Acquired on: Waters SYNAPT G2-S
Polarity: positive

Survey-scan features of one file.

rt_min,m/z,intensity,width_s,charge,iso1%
17.97,653.571,8.9e3,32,-,-
18.07,581.541,6.7e3,18,-,-
18.17,757.707,9.8e3,18,-,-
18.22,798.743,9.8e3,18,-,-
18.33,760.725,1.3e4,17,-,-
18.40,305.248,7.6e3,431,-,-
18.40,411.396,7.2e3,73,-,-
18.50,787.753,1.3e4,17,-,-
18.50,371.055,9.3e3,300,-,-
18.50,508.445,6.0e3,58,-,-
18.56,761.736,1.4e4,20,-,-
18.56,1039.959,1.3e4,23,-,-
18.56,645.967,6.0e3,70,-,-
18.56,871.765,5.7e3,53,-,-
18.56,268.263,5.6e3,58,-,-
18.56,874.732,5.4e3,58,-,-
18.56,896.771,5.4e3,44,-,-
18.61,877.726,5.7e3,44,-,-
18.66,1053.973,1.3e4,21,-,-
18.66,195.186,7.2e3,373,-,-
18.66,927.777,5.8e3,52,-,-
18.66,593.944,5.6e3,58,-,-
18.71,258.279,6.5e3,596,-,-
18.71,786.666,5.7e3,53,-,-
18.71,897.781,5.6e3,50,-,-
18.76,298.347,5.8e3,69,-,-
18.81,488.358,8.1e3,373,-,-
18.81,812.682,6.9e3,78,-,-
18.81,901.752,5.3e3,40,-,-
18.81,831.731,5.3e3,35,-,-
18.89,71.086,6.5e3,58,-,-
18.89,113.133,6.2e3,58,-,-
18.89,571.428,6.1e3,81,-,-
18.89,283.282,6.0e3,63,-,-
18.89,391.285,5.8e3,61,-,-
18.89,444.333,5.0e3,37,-,-
18.89,905.685,4.8e3,46,-,-
18.94,287.237,9.0e3,422,-,-
18.94,303.305,6.8e3,70,-,-
18.94,336.326,6.0e3,61,-,-
